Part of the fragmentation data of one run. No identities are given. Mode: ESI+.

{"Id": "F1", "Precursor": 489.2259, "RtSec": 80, "peak_list": [[59.0629, 0.23], [105.0702, 0.03], [119.0846, 0.07], [120.0886, 0.04], [135.0826, 0.03], [209.1126, 0.02], [281.1411, 0.03], [392.3469, 0.11], [409.3755, 0.02], [416.2125, 0.10], [418.3671, 0.03], [472.2740, 0.15], [472.3997, 0.07], [489.2263, 1.00]]}

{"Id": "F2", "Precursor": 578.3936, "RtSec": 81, "peak_list": [[184.0728, 0.10], [502.3277, 0.06], [520.3401, 1.00], [578.3917, 0.14]]}

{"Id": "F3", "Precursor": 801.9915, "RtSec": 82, "peak_list": [[483.2472, 0.20], [520.3392, 0.07], [542.3213, 1.00], [543.3251, 0.08], [544.3376, 0.05], [801.9805, 0.28]]}

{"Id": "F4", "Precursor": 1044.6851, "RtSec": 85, "peak_list": [[483.2579, 0.06], [484.2449, 0.05], [496.3406, 0.12], [507.2438, 0.06], [518.3239, 0.11], [520.3403, 0.36], [521.3326, 0.11], [526.3489, 0.15], [542.3231, 0.89], [543.3239, 0.73], [566.3214, 0.18], [567.3310, 0.07], [592.3171, 0.05], [1044.6958, 1.00]]}

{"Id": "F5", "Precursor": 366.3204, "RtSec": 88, "peak_list": [[88.0789, 0.03], [88.1127, 0.16], [89.0619, 0.14], [97.1050, 0.05], [133.0888, 0.17], [177.1087, 0.06], [195.1230, 0.56], [201.0429, 0.03], [223.1079, 0.05], [279.0930, 0.25], [331.2614, 0.14], [331.9503, 0.03], [349.2964, 1.00], [349.3292, 0.03]]}

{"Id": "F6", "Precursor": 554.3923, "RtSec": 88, "peak_list": [[184.0728, 0.36], [478.3299, 0.04], [496.3386, 1.00], [519.4030, 0.04], [554.3922, 0.20]]}

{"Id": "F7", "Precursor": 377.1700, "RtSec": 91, "peak_list": [[98.9798, 0.02], [131.0839, 0.01], [133.0635, 0.02], [133.0702, 0.01], [144.0920, 0.02], [151.0766, 0.01], [159.1174, 0.15], [256.9639, 0.27], [309.1850, 0.08], [317.0021, 0.01], [317.0224, 0.01], [317.1796, 0.26], [342.2831, 0.03], [377.1706, 1.00]]}

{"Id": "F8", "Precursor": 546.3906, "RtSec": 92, "peak_list": [[86.0970, 0.04], [104.1079, 0.18], [124.9998, 0.04], [184.0732, 1.00], [528.3452, 0.42]]}

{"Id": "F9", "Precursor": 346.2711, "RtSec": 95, "peak_list": [[95.0890, 0.03], [98.9865, 0.23], [109.1006, 0.05], [174.9935, 0.10], [176.9874, 0.04], [250.9964, 0.09], [253.0001, 0.22], [293.2147, 0.04], [311.2923, 0.04], [329.0056, 0.42], [329.0883, 0.10], [329.2266, 0.06], [329.2509, 0.03], [346.2747, 1.00]]}

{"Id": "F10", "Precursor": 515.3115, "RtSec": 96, "peak_list": [[104.1074, 0.09], [162.9466, 0.02], [240.0987, 0.02], [313.2747, 0.04], [419.1886, 0.02], [419.2513, 0.02], [431.1866, 0.04], [475.2068, 0.01], [476.7727, 0.02], [478.2617, 0.03], [478.3294, 0.14], [485.7765, 0.06], [486.2778, 0.01], [515.3129, 1.00]]}

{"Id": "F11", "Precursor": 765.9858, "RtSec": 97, "peak_list": [[104.1096, 0.03], [459.2461, 0.27], [518.3212, 1.00], [519.3229, 0.08], [765.9838, 0.21]]}

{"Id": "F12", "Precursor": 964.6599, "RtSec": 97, "peak_list": [[459.2488, 0.07], [496.3408, 0.12], [518.3217, 1.00], [964.6540, 0.23]]}

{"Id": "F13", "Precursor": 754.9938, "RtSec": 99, "peak_list": [[104.1077, 0.04], [184.0730, 0.06], [459.2458, 0.19], [478.3286, 0.06], [496.3395, 0.75], [497.3418, 0.06], [518.3213, 1.00], [519.3262, 0.09], [754.9911, 0.21]]}

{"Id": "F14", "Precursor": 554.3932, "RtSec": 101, "peak_list": [[184.0731, 0.13], [478.3292, 0.08], [496.3384, 1.00], [554.3917, 0.12]]}

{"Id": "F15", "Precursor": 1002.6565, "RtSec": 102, "peak_list": [[459.2476, 0.02], [496.3370, 0.13], [518.3207, 0.08], [991.6702, 0.42], [992.6768, 0.07], [1002.6540, 1.00]]}

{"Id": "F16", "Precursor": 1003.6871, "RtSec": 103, "peak_list": [[184.0741, 0.05], [496.3370, 0.47], [497.3417, 0.24], [498.3476, 0.05], [518.3207, 0.32], [519.3205, 0.18], [991.6697, 0.60], [992.6718, 1.00], [993.6747, 0.65], [1000.4412, 0.05]]}

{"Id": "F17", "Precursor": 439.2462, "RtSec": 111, "peak_list": [[133.0674, 0.04], [135.0806, 0.04], [207.1026, 0.03], [263.1295, 0.04], [319.1939, 1.00], [320.2011, 0.03], [379.2171, 0.22], [439.2473, 0.52]]}

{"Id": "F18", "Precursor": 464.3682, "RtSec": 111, "peak_list": [[145.0991, 0.08], [187.1482, 0.08], [223.1698, 0.39], [299.1982, 0.07], [319.1983, 0.15], [319.2648, 0.07], [387.3334, 0.07], [393.3135, 0.12], [401.3402, 0.10], [411.3236, 0.38], [429.3427, 0.41], [447.2267, 0.08], [447.3436, 1.00], [464.3647, 0.37]]}

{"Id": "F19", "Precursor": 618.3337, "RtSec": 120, "peak_list": [[88.0774, 0.08], [88.1136, 1.00], [119.0848, 0.09], [263.1287, 0.05], [397.2036, 0.04], [531.2728, 0.36]]}

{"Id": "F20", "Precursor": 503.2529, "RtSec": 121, "peak_list": [[171.1186, 0.04], [175.0193, 0.05], [227.0441, 0.09], [229.0052, 0.05], [257.0577, 0.07], [313.1212, 0.40], [369.1841, 0.05], [369.1981, 0.06], [443.2469, 0.08], [444.2549, 0.38], [447.1943, 0.59], [467.4087, 0.11], [486.2824, 0.05], [503.2529, 1.00]]}

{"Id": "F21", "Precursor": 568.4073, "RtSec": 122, "peak_list": [[184.0734, 0.13], [492.3477, 0.06], [510.3551, 1.00], [568.4103, 0.14]]}

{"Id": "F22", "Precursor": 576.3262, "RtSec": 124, "peak_list": [[88.1138, 0.19], [119.0862, 0.15], [133.0650, 0.03], [263.1285, 0.06], [307.1163, 0.02], [397.2003, 0.06], [411.1810, 0.03], [433.1507, 0.01], [531.2743, 0.40], [576.3256, 1.00]]}

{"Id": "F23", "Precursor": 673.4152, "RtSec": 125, "peak_list": [[133.0875, 0.04], [143.1181, 0.20], [143.1542, 1.00], [184.1810, 0.04], [459.2751, 0.17], [460.2867, 0.12], [511.1929, 0.04]]}

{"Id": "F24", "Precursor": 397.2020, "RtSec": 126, "peak_list": [[119.0865, 0.48], [135.0808, 0.05], [175.0179, 0.04], [263.1323, 0.04], [295.1939, 0.29], [296.1967, 0.92], [315.1650, 0.05], [355.2112, 0.05], [356.2162, 0.25], [379.2990, 0.04], [380.3350, 0.07], [397.2006, 1.00]]}

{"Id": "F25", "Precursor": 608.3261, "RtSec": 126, "peak_list": [[104.1062, 0.05], [162.9475, 0.02], [279.2351, 0.04], [419.3571, 0.02], [433.2076, 0.04], [445.2006, 0.05], [492.2798, 0.07], [537.4210, 0.02], [546.2970, 0.02], [548.2977, 0.10], [555.4343, 0.06], [573.4520, 0.09], [591.4574, 0.15], [608.3226, 1.00]]}

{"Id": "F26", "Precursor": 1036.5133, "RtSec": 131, "peak_list": [[119.0857, 0.04], [397.2044, 0.06], [506.3636, 0.15], [531.2719, 1.00], [548.2993, 0.42], [1036.5134, 0.37]]}

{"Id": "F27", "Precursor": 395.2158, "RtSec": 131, "peak_list": [[89.0608, 0.18], [90.0646, 0.05], [133.0861, 0.20], [134.0895, 0.07], [151.0974, 0.06], [177.1127, 0.05], [178.1158, 0.04], [195.1224, 0.83], [196.1260, 0.56], [295.1963, 0.10], [313.1675, 0.14], [354.1965, 0.06], [354.2333, 0.06], [378.3312, 1.00]]}

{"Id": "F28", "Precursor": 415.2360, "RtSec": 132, "peak_list": [[295.1950, 1.00], [355.2156, 0.30]]}

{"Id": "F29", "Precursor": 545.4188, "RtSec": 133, "peak_list": [[59.0638, 0.01], [146.9832, 0.01], [442.2460, 0.01], [474.4258, 0.01], [485.2836, 0.01], [486.2643, 0.11], [492.4465, 0.01], [527.3278, 0.01], [527.4039, 0.02], [527.4205, 0.01], [528.2733, 0.01], [528.3236, 0.01], [545.4166, 1.00]]}

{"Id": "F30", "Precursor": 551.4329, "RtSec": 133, "peak_list": [[119.0858, 0.09], [120.0904, 0.06], [238.1669, 0.04], [295.1943, 1.00], [309.1378, 0.04], [310.1382, 0.03], [534.2907, 0.53], [551.4352, 0.88]]}

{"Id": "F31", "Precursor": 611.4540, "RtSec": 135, "peak_list": [[184.0724, 0.28], [279.2304, 0.13], [280.2349, 0.22], [295.1955, 0.46], [295.2280, 0.07], [355.2148, 0.11], [389.3369, 0.07], [392.3602, 0.08], [404.3610, 0.24], [524.3690, 0.83], [551.4319, 0.47], [558.4528, 0.37], [576.4670, 0.94], [594.4800, 1.00]]}

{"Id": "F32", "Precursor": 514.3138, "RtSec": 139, "peak_list": [[100.1112, 0.08], [163.1446, 0.06], [199.1670, 0.16], [281.2531, 0.06], [328.2058, 0.06], [415.2107, 0.12], [433.3997, 0.39], [443.3889, 0.20], [451.4177, 0.19], [455.3121, 0.27], [461.3957, 0.29], [479.4024, 0.21], [497.4223, 0.59], [514.3148, 1.00]]}

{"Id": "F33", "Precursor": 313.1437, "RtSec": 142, "peak_list": [[65.0382, 0.06], [91.0560, 0.87], [149.0227, 1.00], [205.0864, 0.29], [212.1392, 0.03], [243.1670, 0.04], [296.2059, 0.07], [313.1402, 0.62]]}

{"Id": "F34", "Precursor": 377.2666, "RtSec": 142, "peak_list": [[256.9665, 0.06], [334.1737, 0.05], [336.1855, 1.00], [377.2612, 0.33]]}

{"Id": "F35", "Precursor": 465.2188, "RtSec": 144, "peak_list": [[119.0862, 0.09], [131.0871, 0.08], [197.0730, 0.07], [220.1267, 0.38], [223.1501, 0.13], [235.1467, 1.00], [237.1648, 0.18], [251.1393, 0.08], [281.1102, 0.07], [299.1203, 0.15], [331.1472, 0.85], [361.2032, 0.11], [447.3071, 0.07], [465.2197, 0.40]]}

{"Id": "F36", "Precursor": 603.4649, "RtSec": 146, "peak_list": [[321.2101, 0.96], [603.4668, 1.00]]}

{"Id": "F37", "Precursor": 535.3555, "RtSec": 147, "peak_list": [[104.1070, 0.11], [184.0734, 0.15], [487.2789, 0.38], [490.3170, 0.04], [506.3617, 0.17], [524.3707, 1.00], [525.3705, 0.05], [533.6471, 0.03], [535.3527, 0.66]]}

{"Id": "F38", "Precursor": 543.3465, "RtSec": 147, "peak_list": [[104.1079, 0.07], [162.9471, 0.01], [240.0969, 0.02], [341.3070, 0.03], [447.2161, 0.01], [447.2798, 0.01], [459.2181, 0.03], [484.2678, 0.01], [503.2371, 0.01], [504.8017, 0.02], [506.2880, 0.02], [506.3595, 0.11], [513.8087, 0.04], [543.3447, 1.00]]}

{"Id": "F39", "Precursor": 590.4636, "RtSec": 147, "peak_list": [[59.0626, 0.27], [60.0670, 0.06], [88.1121, 0.07], [119.0843, 0.05], [171.0996, 0.06], [279.2321, 0.17], [385.3505, 0.14], [449.2690, 0.10], [519.4224, 0.05], [530.3755, 0.24], [531.2747, 0.09], [537.4291, 0.20], [555.4451, 0.53], [573.4529, 1.00]]}

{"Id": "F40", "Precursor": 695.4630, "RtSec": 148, "peak_list": [[59.0626, 0.31], [104.1071, 0.10], [262.0794, 0.04], [506.2882, 0.05], [524.3721, 0.05], [554.3333, 1.00], [554.8359, 0.18], [562.3200, 0.06], [580.5370, 0.18], [605.1780, 0.05], [605.2025, 0.07], [635.2559, 0.04], [664.2766, 0.04], [695.4631, 0.40]]}

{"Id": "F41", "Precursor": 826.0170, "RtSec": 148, "peak_list": [[506.3610, 0.04], [513.8071, 0.07], [524.3569, 0.04], [543.3450, 1.00], [543.8486, 0.12], [826.0165, 0.19]]}

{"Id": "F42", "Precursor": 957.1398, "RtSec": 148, "peak_list": [[104.1067, 0.06], [487.2852, 0.08], [530.3905, 0.02], [546.3521, 0.58], [547.3503, 0.08], [616.1872, 0.03], [617.1777, 0.04], [816.0173, 0.23], [816.5079, 0.04], [816.5460, 0.02], [901.4663, 0.04], [901.4893, 0.03], [957.1443, 1.00]]}

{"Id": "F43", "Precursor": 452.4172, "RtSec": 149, "peak_list": [[89.0613, 0.14], [133.0862, 0.23], [177.1120, 0.06], [195.1223, 0.04], [239.1490, 1.00], [435.3682, 0.45]]}

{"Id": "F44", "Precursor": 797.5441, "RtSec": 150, "peak_list": [[104.1074, 0.04], [184.0729, 0.08], [487.2777, 0.18], [488.2844, 0.07], [506.3589, 0.08], [507.3648, 0.04], [524.3705, 0.72], [525.3732, 0.36], [546.3517, 1.00], [547.3555, 0.49], [581.2357, 0.04], [637.3096, 0.06], [737.2814, 0.09], [797.5384, 0.50]]}

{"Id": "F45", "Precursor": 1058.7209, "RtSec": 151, "peak_list": [[421.2315, 0.01], [487.2795, 0.01], [524.3715, 0.09], [525.3741, 0.02], [526.3809, 0.02], [527.3812, 0.02], [546.3536, 0.08], [547.3535, 0.01], [562.3275, 0.01], [637.3093, 0.01], [917.9642, 0.02], [1047.7338, 0.19], [1048.7285, 0.03], [1058.7145, 1.00]]}

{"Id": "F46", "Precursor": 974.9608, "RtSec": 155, "peak_list": [[581.2406, 0.17], [637.3049, 1.00], [638.3065, 0.16], [639.3079, 0.04], [640.3105, 0.04], [654.3318, 0.17], [655.3298, 0.04], [659.2860, 0.72], [660.2925, 0.07], [966.4436, 0.04], [974.9587, 0.64]]}

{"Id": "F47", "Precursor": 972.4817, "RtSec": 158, "peak_list": [[581.2415, 0.16], [637.3034, 1.00], [638.3088, 0.13], [654.3303, 0.33], [655.3348, 0.04], [972.4783, 0.23]]}

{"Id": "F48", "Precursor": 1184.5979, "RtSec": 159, "peak_list": [[397.2002, 0.06], [531.2738, 1.00], [548.3012, 0.08], [637.3034, 0.13], [654.3302, 0.05], [1184.5973, 0.49]]}

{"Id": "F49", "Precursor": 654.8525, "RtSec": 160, "peak_list": [[525.1805, 0.06], [526.1842, 0.06], [581.2423, 0.20], [582.2460, 0.30], [637.3052, 0.39], [638.3087, 1.00]]}

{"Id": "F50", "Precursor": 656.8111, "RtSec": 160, "peak_list": [[525.1767, 0.06], [527.1828, 0.07], [528.1939, 0.04], [581.2430, 0.25], [582.2446, 0.10], [583.2478, 0.40], [584.2519, 0.19], [637.3035, 0.73], [638.3043, 0.07], [639.3120, 1.00], [640.3143, 0.73], [648.2889, 0.04], [654.3292, 0.10], [656.8071, 0.27]]}

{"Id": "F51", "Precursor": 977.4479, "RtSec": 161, "peak_list": [[59.0617, 0.04], [341.1620, 0.10], [341.1952, 0.06], [553.2548, 0.11], [659.2874, 1.00], [675.2644, 0.08], [695.3342, 0.03], [696.3575, 0.11], [818.2969, 0.10], [917.5417, 0.22], [977.4436, 0.55]]}

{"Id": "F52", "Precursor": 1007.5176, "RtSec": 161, "peak_list": [[369.2978, 1.00], [370.3005, 0.83], [371.3058, 0.26], [371.3251, 0.12], [553.2484, 0.12], [554.2485, 0.06], [555.2606, 0.07], [581.2689, 0.06], [637.2744, 0.08], [637.3000, 0.26], [638.3063, 0.14], [724.3964, 0.27], [737.3975, 0.08], [947.5135, 0.33]]}

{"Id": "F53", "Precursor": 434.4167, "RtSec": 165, "peak_list": [[88.1133, 1.00], [119.0879, 0.09], [333.1494, 0.03], [353.3262, 0.09], [378.1117, 0.03], [381.3062, 0.13], [399.3268, 0.31], [416.3582, 0.03], [417.2131, 0.36], [417.2332, 0.10], [417.2529, 0.07], [417.3367, 0.34], [417.3740, 0.20], [434.4186, 0.77]]}

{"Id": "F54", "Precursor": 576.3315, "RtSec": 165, "peak_list": [[119.0848, 0.33], [133.0641, 0.07], [263.1264, 0.12], [307.1150, 0.04], [397.2000, 0.12], [411.1832, 0.07], [531.2746, 1.00], [558.4617, 0.04], [576.3339, 0.78]]}

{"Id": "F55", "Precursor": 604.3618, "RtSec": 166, "peak_list": [[74.0982, 0.27], [119.0855, 0.04], [263.1314, 0.01], [307.1096, 0.01], [323.2770, 0.04], [324.2835, 0.04], [397.2071, 0.02], [411.1700, 0.01], [411.1854, 0.01], [487.2898, 0.04], [531.2770, 0.18], [544.3950, 0.02], [546.3528, 0.04], [604.3633, 1.00]]}

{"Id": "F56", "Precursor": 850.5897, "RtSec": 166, "peak_list": [[119.0847, 0.05], [303.2870, 0.07], [320.3148, 0.05], [397.2047, 0.09], [411.1737, 0.03], [531.2734, 1.00], [548.2809, 0.04], [548.3040, 0.05], [548.3260, 0.03], [553.2541, 0.03], [554.2611, 0.04], [791.4507, 0.03], [832.5673, 0.03]]}

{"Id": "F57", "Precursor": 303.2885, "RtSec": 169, "peak_list": [[57.0730, 0.18], [88.1107, 1.00], [89.0563, 0.34], [89.1183, 0.23], [100.1105, 0.60], [133.1011, 0.41], [138.9661, 0.42], [161.1256, 0.45], [199.0251, 0.51], [226.0967, 0.72], [268.2080, 0.59], [286.2020, 0.40], [303.2845, 0.21]]}

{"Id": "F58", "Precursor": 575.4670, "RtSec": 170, "peak_list": [[279.1135, 0.01], [279.2336, 0.01], [335.1712, 0.02], [377.0905, 0.09], [433.1558, 0.26], [433.3367, 0.06], [441.3710, 0.02], [461.3661, 0.02], [475.3606, 0.02], [515.3318, 0.02], [521.4368, 0.02], [539.4416, 0.03], [557.4547, 0.21], [575.4645, 1.00]]}

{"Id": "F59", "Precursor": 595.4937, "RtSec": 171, "peak_list": [[279.2343, 0.09], [280.2343, 0.08], [319.2226, 0.04], [392.3635, 0.05], [406.3758, 0.04], [508.3778, 0.05], [524.4550, 0.11], [542.4641, 0.19], [554.2573, 0.07], [559.4749, 0.09], [560.4748, 1.00], [577.4831, 0.19], [578.4853, 0.49], [595.4971, 0.37]]}

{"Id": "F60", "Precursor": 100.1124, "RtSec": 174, "peak_list": [[53.0428, 0.05], [53.0504, 0.04], [55.0573, 0.95], [58.0697, 0.03], [83.0872, 0.86], [100.1142, 1.00]]}

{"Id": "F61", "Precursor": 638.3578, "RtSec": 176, "peak_list": [[100.1137, 0.06], [525.1802, 0.03], [526.1840, 0.05], [539.2366, 0.07], [553.2477, 0.05], [576.3425, 0.07], [581.2474, 0.03], [582.2269, 0.12], [582.2521, 0.07], [585.4813, 0.05], [603.5195, 0.05], [621.3008, 0.18], [621.5063, 0.04], [638.3664, 1.00]]}

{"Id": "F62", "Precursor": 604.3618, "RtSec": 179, "peak_list": [[74.0980, 0.20], [119.0839, 0.03], [184.0742, 0.02], [323.2737, 0.02], [324.2698, 0.03], [386.1608, 0.02], [435.1670, 0.05], [531.2715, 0.12], [545.2766, 0.07], [546.3394, 0.03], [546.3597, 0.02], [568.4069, 0.02], [587.3260, 0.27], [604.3590, 1.00]]}

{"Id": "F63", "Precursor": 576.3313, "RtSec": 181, "peak_list": [[119.0857, 0.31], [133.0649, 0.06], [235.1484, 0.05], [263.1287, 0.11], [307.1021, 0.03], [307.1252, 0.03], [397.1982, 0.23], [411.1847, 0.12], [531.2692, 0.98], [535.2287, 0.12], [558.4487, 0.06], [558.4695, 0.14], [559.3058, 0.06], [576.3338, 1.00]]}

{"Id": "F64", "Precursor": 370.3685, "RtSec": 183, "peak_list": [[88.0767, 0.03], [88.1143, 0.29], [325.2935, 0.03], [329.1974, 0.05], [329.2441, 1.00], [353.2768, 0.03], [353.3511, 0.03], [370.3653, 0.09]]}

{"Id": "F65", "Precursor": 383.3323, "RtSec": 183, "peak_list": [[323.2259, 1.00], [383.3296, 0.42]]}

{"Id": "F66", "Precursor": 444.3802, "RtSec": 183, "peak_list": [[59.0631, 0.32], [310.2108, 0.04], [315.1749, 0.08], [323.2292, 0.30], [324.2284, 1.00], [342.2432, 0.04], [381.3670, 0.06], [383.2465, 0.06], [384.2495, 0.19], [408.3828, 0.03], [409.3674, 0.09], [427.3049, 0.04], [444.3783, 0.57]]}

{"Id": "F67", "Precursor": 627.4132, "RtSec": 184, "peak_list": [[59.0634, 0.10], [166.0944, 0.12], [219.1740, 1.00], [432.3865, 0.15], [433.3928, 0.17], [434.3819, 0.43], [567.2211, 0.10], [567.3727, 0.09], [574.4933, 0.09], [591.3578, 0.16], [592.4633, 0.07], [609.4793, 0.09], [610.4114, 0.44], [610.4657, 0.09]]}

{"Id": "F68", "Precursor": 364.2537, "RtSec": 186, "peak_list": [[255.2620, 0.07], [323.2255, 1.00], [329.2994, 0.22], [347.3070, 0.15]]}

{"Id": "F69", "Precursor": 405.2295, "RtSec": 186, "peak_list": [[323.2259, 1.00], [364.2485, 0.08], [405.2274, 0.29]]}

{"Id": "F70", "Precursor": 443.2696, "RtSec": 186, "peak_list": [[309.2095, 0.20], [323.2263, 1.00], [383.2474, 0.24], [443.2637, 0.19]]}

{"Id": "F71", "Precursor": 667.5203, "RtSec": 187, "peak_list": [[309.2106, 0.16], [323.2259, 0.53], [383.2492, 0.06], [607.4947, 0.49], [667.5178, 1.00]]}

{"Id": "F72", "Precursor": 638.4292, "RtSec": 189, "peak_list": [[59.0627, 0.16], [184.0800, 0.01], [293.2079, 0.01], [294.2111, 0.01], [363.1808, 0.01], [509.1722, 0.01], [582.2448, 0.02], [593.3608, 0.01], [603.5084, 0.02], [621.3068, 0.23], [638.4249, 1.00]]}

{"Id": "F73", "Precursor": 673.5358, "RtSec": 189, "peak_list": [[329.2427, 1.00], [367.2809, 0.17], [389.2613, 0.06], [613.5012, 0.04], [673.5341, 0.46]]}

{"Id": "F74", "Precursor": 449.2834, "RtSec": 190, "peak_list": [[59.0639, 0.03], [104.9954, 0.06], [307.2466, 0.08], [315.2297, 0.04], [367.2816, 1.00], [389.2606, 0.26], [405.2638, 0.05], [413.3427, 0.05], [449.2891, 0.52]]}

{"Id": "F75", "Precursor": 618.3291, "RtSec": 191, "peak_list": [[88.1132, 0.01], [219.1744, 0.03], [337.2323, 0.01], [338.2410, 0.01], [559.1724, 0.01], [600.4672, 0.01], [601.3460, 0.01], [618.3320, 1.00]]}

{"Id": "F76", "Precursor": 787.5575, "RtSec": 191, "peak_list": [[184.0733, 0.02], [309.2107, 0.11], [383.2436, 0.05], [401.2578, 0.03], [443.2671, 0.62], [443.3485, 0.04], [635.4896, 0.05], [653.4986, 0.04], [667.5139, 0.06], [727.5414, 0.29], [787.5593, 1.00]]}

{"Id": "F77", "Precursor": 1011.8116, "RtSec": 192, "peak_list": [[309.2086, 0.05], [667.5162, 0.96], [727.5428, 0.11], [1011.8109, 1.00]]}

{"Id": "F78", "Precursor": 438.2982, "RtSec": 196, "peak_list": [[113.0013, 0.14], [169.0257, 0.74], [421.2719, 1.00], [421.3548, 0.03], [438.2969, 0.26]]}

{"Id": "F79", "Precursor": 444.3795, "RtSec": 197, "peak_list": [[59.0626, 0.26], [310.2111, 0.03], [311.2899, 0.05], [311.3017, 0.02], [315.1832, 0.01], [324.2262, 0.05], [363.3589, 0.01], [381.3721, 0.03], [384.2476, 0.02], [409.3657, 0.07], [427.2498, 0.02], [427.3038, 0.05], [427.3732, 0.04], [444.3799, 1.00]]}

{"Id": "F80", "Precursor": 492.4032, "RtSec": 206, "peak_list": [[86.0953, 0.08], [102.1294, 1.00], [124.9986, 0.05], [163.0167, 0.03], [251.0373, 0.05], [307.0948, 0.08], [307.1115, 0.08], [363.1676, 0.50], [419.2315, 0.29], [433.2705, 0.31], [457.1697, 0.06], [457.3684, 0.07], [475.2957, 0.69], [492.3989, 0.83]]}

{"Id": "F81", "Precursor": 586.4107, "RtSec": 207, "peak_list": [[119.0852, 0.19], [135.0799, 0.08], [155.1743, 0.04], [273.2588, 0.08], [435.3032, 0.06], [523.4677, 0.05], [526.3041, 0.04], [545.3936, 0.06], [551.3752, 0.05], [568.4113, 0.04], [569.3821, 1.00], [569.4246, 0.04], [569.4776, 0.09], [586.4182, 0.75]]}

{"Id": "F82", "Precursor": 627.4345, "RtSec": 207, "peak_list": [[59.0629, 0.03], [413.2940, 0.02], [414.2587, 0.01], [565.2778, 0.02], [567.3972, 0.02], [591.3617, 0.01], [595.4314, 0.02], [595.4538, 0.03], [627.4333, 1.00]]}

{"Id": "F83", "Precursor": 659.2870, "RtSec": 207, "peak_list": [[102.0687, 0.01], [537.1450, 0.01], [553.2407, 0.03], [574.3825, 0.06], [574.4083, 0.01], [599.4539, 0.02], [601.4011, 0.02], [623.3801, 0.04], [623.4506, 0.04], [650.9856, 0.02], [659.2899, 1.00]]}

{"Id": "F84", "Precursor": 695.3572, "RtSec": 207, "peak_list": [[59.0609, 0.07], [580.5349, 0.43], [635.4605, 0.06], [637.4250, 0.05], [695.3571, 1.00]]}

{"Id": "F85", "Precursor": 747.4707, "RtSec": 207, "peak_list": [[163.1068, 0.07], [177.0873, 0.12], [178.0914, 0.05], [456.2157, 0.06], [506.1927, 0.44], [562.2504, 0.30], [600.3320, 0.05], [618.3119, 1.00], [674.3483, 0.06], [674.3768, 0.24], [674.3993, 0.11], [687.3812, 0.07], [730.4592, 0.06], [747.4729, 0.80]]}

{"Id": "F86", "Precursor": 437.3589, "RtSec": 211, "peak_list": [[149.0219, 0.11], [150.0239, 0.06], [233.2277, 0.04], [256.9652, 0.09], [336.2137, 0.09], [392.2896, 0.15], [396.2928, 0.21], [401.3610, 0.06], [402.3399, 0.11], [419.3449, 0.19], [419.3640, 0.08], [419.3787, 0.07], [420.3474, 0.06], [437.3569, 1.00]]}

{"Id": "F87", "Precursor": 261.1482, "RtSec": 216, "peak_list": [[98.9757, 1.00], [99.9790, 0.37], [102.0886, 0.05], [140.0026, 0.20], [141.0042, 0.51], [158.9940, 0.33], [159.9948, 0.22], [160.0371, 0.12], [201.0150, 0.10], [201.0263, 0.36], [219.1138, 0.14], [226.1718, 0.11], [226.1853, 0.22], [244.2364, 0.11]]}

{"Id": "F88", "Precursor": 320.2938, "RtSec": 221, "peak_list": [[88.1131, 0.02], [89.0643, 0.02], [98.9764, 0.02], [174.9292, 0.01], [200.0586, 0.04], [237.1321, 0.02], [237.1729, 0.05], [237.1788, 0.02], [261.1201, 0.04], [267.2036, 0.02], [285.1710, 0.04], [285.1913, 0.03], [302.2084, 0.01], [320.2915, 1.00]]}

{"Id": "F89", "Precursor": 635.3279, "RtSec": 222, "peak_list": [[163.1081, 0.03], [219.1751, 0.06], [223.0486, 0.02], [241.1960, 0.02], [271.2090, 0.03], [279.1152, 0.04], [335.1777, 0.04], [361.0923, 0.02], [467.1409, 0.12], [523.2089, 0.23], [575.3196, 0.03], [579.2643, 0.23], [599.4168, 0.02], [635.3232, 1.00]]}

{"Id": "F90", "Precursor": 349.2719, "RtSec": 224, "peak_list": [[98.9837, 0.01], [121.0994, 0.01], [123.0577, 0.01], [207.1498, 0.04], [254.9055, 0.03], [266.1429, 0.02], [286.8959, 0.02], [286.9312, 0.01], [296.9230, 0.02], [307.1643, 0.01], [314.9234, 0.04], [331.9548, 0.04], [332.3025, 0.01], [349.2704, 1.00]]}

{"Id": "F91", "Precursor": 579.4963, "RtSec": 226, "peak_list": [[279.2331, 0.04], [281.2427, 0.02], [307.2584, 0.03], [321.2758, 0.02], [401.3441, 0.03], [403.3631, 0.04], [421.3693, 0.04], [467.1159, 0.02], [523.1945, 0.02], [525.4688, 0.03], [543.4725, 0.08], [561.4860, 0.53], [562.4774, 0.03], [579.4949, 1.00]]}

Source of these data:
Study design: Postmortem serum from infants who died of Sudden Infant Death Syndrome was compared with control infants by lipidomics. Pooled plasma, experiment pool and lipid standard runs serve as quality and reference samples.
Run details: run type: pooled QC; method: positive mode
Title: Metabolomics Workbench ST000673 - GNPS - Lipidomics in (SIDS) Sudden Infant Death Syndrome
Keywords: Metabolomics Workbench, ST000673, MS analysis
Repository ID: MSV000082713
